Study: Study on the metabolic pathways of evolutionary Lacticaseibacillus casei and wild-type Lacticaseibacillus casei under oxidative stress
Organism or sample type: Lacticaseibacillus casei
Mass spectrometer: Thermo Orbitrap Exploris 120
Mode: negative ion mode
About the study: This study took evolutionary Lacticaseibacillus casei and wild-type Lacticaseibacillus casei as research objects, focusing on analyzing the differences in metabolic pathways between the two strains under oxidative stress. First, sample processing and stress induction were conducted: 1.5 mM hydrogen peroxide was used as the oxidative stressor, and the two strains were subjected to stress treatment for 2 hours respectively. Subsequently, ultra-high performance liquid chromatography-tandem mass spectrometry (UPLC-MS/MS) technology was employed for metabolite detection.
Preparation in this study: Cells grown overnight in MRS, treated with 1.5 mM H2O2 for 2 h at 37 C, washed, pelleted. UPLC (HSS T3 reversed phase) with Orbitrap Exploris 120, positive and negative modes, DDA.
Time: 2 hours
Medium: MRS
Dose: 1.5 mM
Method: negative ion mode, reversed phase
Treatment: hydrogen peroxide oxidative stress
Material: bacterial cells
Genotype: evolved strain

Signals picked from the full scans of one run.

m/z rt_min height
303.0625 3.28 1.7e6
997.4604 3.28 1.5e6
298.1773 3.28 1.1e6
566.2939 3.28 5.4e5
457.2425 3.28 5.2e5
840.8869 3.28 4.3e5
833.4192 3.28 9.8e5
954.4583 3.28 9.4e5
513.2681 3.28 7.9e5
397.2211 3.28 5.7e5
900.9522 3.28 5.7e5
261.1246 3.29 3.6e6
472.2418 3.29 2.7e6
426.1995 3.29 1.3e6
385.2092 3.29 1.0e6
295.1401 3.29 7.7e5
539.2478 3.29 6.3e5
371.1938 3.29 5.4e5
78.1456 3.29 4.5e5
470.2616 3.29 4.3e5
580.3105 3.29 3.3e6
872.4389 3.29 3.2e6
877.4439 3.29 2.9e6
326.2088 3.29 2.0e6
776.3963 3.29 1.4e6
829.3874 3.29 9.6e5
365.1567 3.29 8.8e5
551.2841 3.29 5.7e5
498.2213 3.29 5.6e5
567.2412 3.29 5.5e5
729.3945 3.29 5.1e5
523.2527 3.29 4.9e5
594.3265 3.29 4.9e5
371.2665 3.29 8.4e5
308.1353 3.29 6.5e5
263.1406 3.29 5.7e5
600.2653 3.29 5.1e5
656.2908 3.29 4.9e5
667.3425 3.30 2.2e6
343.1987 3.30 1.9e6
628.3107 3.30 1.4e6
216.0879 3.30 1.1e6
514.2159 3.30 9.7e5
330.2037 3.30 8.6e5
315.0658 3.30 4.4e5
451.1473 3.30 2.3e6
741.3423 3.30 1.5e6
738.3801 3.30 1.4e6
314.2088 3.30 1.3e6
448.2302 3.30 1.3e6
683.3712 3.30 1.3e6
716.3491 3.30 8.4e5
350.1722 3.30 7.2e5
667.3058 3.30 7.2e5
901.4040 3.30 6.7e5
754.3398 3.30 6.3e5
867.4235 3.30 6.0e5
438.2361 3.30 5.5e5
403.1725 3.30 5.2e5
622.3211 3.30 5.1e5
852.8642 3.30 5.0e5
230.1148 3.30 4.9e5
698.2534 3.30 4.7e5
440.2517 3.31 1.8e6
722.3009 3.31 1.7e6
571.2739 3.31 6.8e5
989.5082 3.31 6.1e5
801.8949 3.31 6.0e5
473.2255 3.31 5.9e5
796.3863 3.31 5.5e5
566.2591 3.31 5.1e5
717.8364 3.31 5.0e5
293.1145 3.31 3.1e6
381.1780 3.31 2.9e6
862.4437 3.31 2.4e6
342.1670 3.31 1.8e6
455.0976 3.31 1.3e6
240.1355 3.31 1.1e6
995.9551 3.31 7.4e5
215.1038 3.31 7.1e5
517.2420 3.31 6.6e5
429.1993 3.31 6.0e5
836.8686 3.31 5.1e5
290.1150 3.31 4.9e5
771.3719 3.31 4.5e5
425.2049 3.32 2.8e6
452.2154 3.32 2.3e6
447.2252 3.32 9.3e5
456.2104 3.32 7.6e5
399.2250 3.32 5.5e5
444.2463 3.32 5.1e5
528.2320 3.32 5.0e5
452.2503 3.32 4.3e5
370.1621 3.32 3.5e6
298.1411 3.32 3.1e6
322.1541 3.32 1.5e6
714.3314 3.32 7.5e5
573.3613 3.32 4.3e5
624.3369 3.33 1.7e6
740.3576 3.33 8.4e5
853.4090 3.33 6.0e5
334.1178 3.33 5.1e5
810.4018 3.33 9.9e5
786.4013 3.33 8.3e5
314.1360 3.33 8.3e5
573.3259 3.33 7.3e5
651.2559 3.33 6.9e5
689.2914 3.33 5.9e5
499.2033 3.33 5.6e5
371.1567 3.33 5.4e5
75.7069 3.33 4.4e5
324.1571 3.34 3.0e6
546.7349 3.34 2.6e6
547.2299 3.34 1.5e6
243.1716 3.34 1.5e6
322.1146 3.34 1.4e6
284.1254 3.34 1.3e6
739.3641 3.34 7.9e5
324.1930 3.34 5.5e5
235.1089 3.34 4.6e5
482.2263 3.34 4.3e5
356.1464 3.34 1.4e6
611.2682 3.34 8.4e5
612.3002 3.34 7.9e5
539.2845 3.34 6.3e5
433.1365 3.34 5.3e5
523.2165 3.34 4.2e5
260.1043 3.35 2.3e6
252.0879 3.35 1.4e6
287.1251 3.35 8.7e5
655.3429 3.35 7.6e5
449.2045 3.35 5.8e5
744.3405 3.35 3.1e6
596.2694 3.35 1.3e6
869.4392 3.35 1.2e6
802.9070 3.35 9.1e5
293.1509 3.35 6.7e5
919.9193 3.35 6.1e5
187.0726 3.35 6.0e5
470.1910 3.35 5.4e5
259.0938 3.35 4.6e5
406.1984 3.35 4.5e5
693.3225 3.36 2.0e6
509.2733 3.36 1.5e6
175.0613 3.36 1.1e6
551.3205 3.36 1.1e6
325.1197 3.36 9.1e5
804.3547 3.36 8.8e5
388.1516 3.36 5.3e5
528.2671 3.36 5.1e5
445.2307 3.36 4.7e5
606.3263 3.36 4.5e5
696.3953 3.36 4.2e5
765.3437 3.36 4.2e5
632.2694 3.36 3.4e6
330.2037 3.36 2.8e6
433.2106 3.36 9.8e5
299.1153 3.36 9.7e5
769.8495 3.36 6.1e5
509.2378 3.36 5.9e5
835.4312 3.36 4.7e5
618.2952 3.36 4.4e5
350.1722 3.36 4.4e5
274.1201 3.36 4.3e5
443.1787 3.37 3.2e6
555.3158 3.37 2.1e6
557.2946 3.37 8.4e5
82.2667 3.37 4.6e5
911.4250 3.37 4.4e5
344.1828 3.37 1.9e6
491.2181 3.37 1.3e6
721.3894 3.37 5.8e5
498.2941 3.37 5.3e5
316.1880 3.37 2.6e6
610.2850 3.37 2.2e6
598.3213 3.37 1.8e6
271.1665 3.37 1.7e6
554.2337 3.37 9.2e5
415.2201 3.37 9.2e5
486.2569 3.37 6.8e5
872.9182 3.37 6.0e5
834.9235 3.37 4.9e5
440.2151 3.37 4.2e5
866.3910 3.38 2.0e6
342.1670 3.38 1.6e6
401.2404 3.38 1.2e6
911.9200 3.38 8.2e5
339.1661 3.38 7.2e5
637.3567 3.38 6.7e5
405.2247 3.38 6.0e5
863.7822 3.38 4.5e5
805.4222 3.38 1.8e6
922.4287 3.38 1.2e6
738.3252 3.38 5.9e5
553.2311 3.39 3.2e6
733.3171 3.39 2.2e6
770.3715 3.39 2.1e6
697.3171 3.39 1.7e6
726.3802 3.39 1.7e6
312.1567 3.39 1.6e6
778.4112 3.39 1.4e6
545.2382 3.39 1.2e6
678.2984 3.39 8.4e5
826.3976 3.39 7.9e5
558.2786 3.39 5.1e5
400.2201 3.39 4.5e5
666.7970 3.39 4.2e5
355.1623 3.39 2.9e6
592.2662 3.39 2.8e6
545.2832 3.39 2.2e6
682.3412 3.39 2.0e6
771.3514 3.39 1.2e6
227.1402 3.39 9.4e5
263.1405 3.39 8.1e5
492.2232 3.39 5.8e5
575.2833 3.39 5.3e5
378.2034 3.39 5.2e5
535.2887 3.39 4.7e5
475.2576 3.39 4.3e5
895.3842 3.39 4.3e5
636.3006 3.40 3.5e6
887.4282 3.40 2.9e6
189.0770 3.40 1.4e6
342.1193 3.40 6.0e5
685.3527 3.40 4.9e5
651.3472 3.40 4.3e5
300.1930 3.40 3.1e6
720.3040 3.40 2.1e6
358.1983 3.40 1.9e6
711.3331 3.40 1.3e6
223.1089 3.40 8.6e5
465.1989 3.40 7.7e5
812.4442 3.40 7.1e5
657.3225 3.40 5.6e5
447.1890 3.40 5.1e5
181.0619 3.40 4.6e5
739.3276 3.40 4.3e5
640.3316 3.41 3.3e6
401.2044 3.41 1.0e6
843.8132 3.41 8.7e5
374.1568 3.41 7.1e5
303.1199 3.41 6.1e5
774.3910 3.41 5.9e5
419.2072 3.41 5.6e5
548.1999 3.41 5.4e5
514.2160 3.41 5.3e5
690.3107 3.41 1.9e6
769.3746 3.41 1.6e6
567.2787 3.41 9.1e5
962.4546 3.41 7.7e5
702.3325 3.41 6.9e5
631.3109 3.41 6.7e5
479.2146 3.41 6.6e5
794.8432 3.41 6.2e5
388.1724 3.41 6.0e5
890.2383 3.41 5.7e5
669.3116 3.41 5.7e5
389.1459 3.41 5.4e5
334.1775 3.41 4.4e5
608.3418 3.42 2.3e6
665.3636 3.42 2.1e6
243.1715 3.42 1.7e6
441.1997 3.42 1.5e6
741.3792 3.42 8.5e5
318.1462 3.42 6.7e5
656.3262 3.42 5.8e5
630.3013 3.42 5.0e5
324.1570 3.42 5.0e5
137.0244 3.42 4.3e5
188.0929 3.42 1.8e6
811.4215 3.42 1.0e6
568.2612 3.42 9.4e5
893.4391 3.42 7.9e5
272.1041 3.42 7.6e5
413.1681 3.42 7.1e5
387.2248 3.42 4.8e5
544.2819 3.42 4.7e5
565.2639 3.42 4.7e5
245.1144 3.42 4.3e5
527.2836 3.43 3.0e6
779.8801 3.43 2.8e6
854.4273 3.43 2.0e6
655.3427 3.43 2.0e6
298.0934 3.43 1.7e6
178.0510 3.43 7.8e5
377.1938 3.43 5.6e5
487.2417 3.43 5.4e5
490.1945 3.43 3.5e6
425.2042 3.43 3.0e6
328.2243 3.43 1.6e6
736.2962 3.43 5.7e5
843.3371 3.43 5.1e5
380.1828 3.43 4.5e5
369.1779 3.44 1.8e6
760.3346 3.44 1.2e6
698.3376 3.44 1.0e6
633.2714 3.44 1.0e6
648.3135 3.44 8.0e5
664.2955 3.44 5.9e5
944.4503 3.44 4.8e5
555.2791 3.44 4.4e5
401.2405 3.44 8.1e5
405.2248 3.44 6.3e5
421.1365 3.44 5.2e5
800.8916 3.44 4.8e5
467.2142 3.44 4.3e5
667.2891 3.44 4.2e5
312.1566 3.45 2.2e6
314.1148 3.45 7.7e5
230.1034 3.45 6.4e5
348.1330 3.45 5.8e5
403.1618 3.45 5.8e5
721.3891 3.45 5.2e5
301.1405 3.45 4.9e5
468.2469 3.45 4.8e5
459.2461 3.45 4.5e5
364.2008 3.45 4.3e5
261.1245 3.45 2.2e6
553.2624 3.45 4.9e5
300.1566 3.45 4.7e5
929.4397 3.45 4.6e5
459.2102 3.45 4.4e5
649.7877 3.45 2.5e6
819.4377 3.45 1.6e6
427.1838 3.45 1.5e6
429.2356 3.45 1.2e6
440.2516 3.45 1.1e6
72.2658 3.45 1.1e6
383.1930 3.45 8.7e5
330.1097 3.45 7.9e5
350.1721 3.45 7.2e5
638.2815 3.45 7.0e5
389.1829 3.45 5.4e5
478.2418 3.45 5.1e5
699.3612 3.45 4.6e5
190.0874 3.46 1.3e6
172.0769 3.46 1.0e6
454.2672 3.46 9.9e5
287.1250 3.46 9.7e5
724.3170 3.46 8.9e5
173.0932 3.46 8.6e5
247.0725 3.46 6.7e5
686.3669 3.46 6.6e5
659.3083 3.46 5.9e5
220.0616 3.46 4.4e5
770.4065 3.46 2.1e6
541.2994 3.46 1.8e6
280.1191 3.46 1.4e6
754.4122 3.46 1.2e6
480.2830 3.46 7.8e5
525.2321 3.46 5.6e5
564.2314 3.46 5.3e5
585.2670 3.46 4.3e5
397.2457 3.47 2.9e6
259.1300 3.47 2.9e6
215.1038 3.47 2.0e6
229.1194 3.47 1.2e6
399.1886 3.47 9.5e5
519.2667 3.47 7.5e5
518.2623 3.47 7.2e5
646.2566 3.47 5.6e5
302.1513 3.47 5.4e5
243.0987 3.47 4.5e5
511.2889 3.47 3.4e6
525.3045 3.47 1.0e6
334.1175 3.47 6.5e5
606.7641 3.47 5.4e5
427.2562 3.47 4.5e5
715.2790 3.48 2.6e6
588.7459 3.48 9.0e5
501.2565 3.48 8.1e5
479.2149 3.48 7.9e5
197.0933 3.48 7.2e5
413.2406 3.48 5.9e5
645.2745 3.48 5.5e5
691.3423 3.48 1.6e6
243.1715 3.48 1.4e6
89.0262 3.48 6.7e5
633.2907 3.48 5.8e5
358.1772 3.48 5.2e5
882.3558 3.48 4.9e5
275.1038 3.49 1.6e6
567.2788 3.49 1.5e6
202.0721 3.49 1.5e6
300.0991 3.49 1.5e6
603.2871 3.49 6.4e5
364.1878 3.49 4.5e5
483.2462 3.49 3.2e6
305.0701 3.49 3.1e6
169.9918 3.49 2.3e6
207.0299 3.49 2.3e6
342.1669 3.49 1.2e6
772.3803 3.49 1.0e6
126.0019 3.49 8.6e5
197.1296 3.49 7.4e5
844.4331 3.49 7.2e5
225.0406 3.49 5.0e5
279.0930 3.49 4.9e5
304.1151 3.49 4.3e5
721.3168 3.50 2.9e6
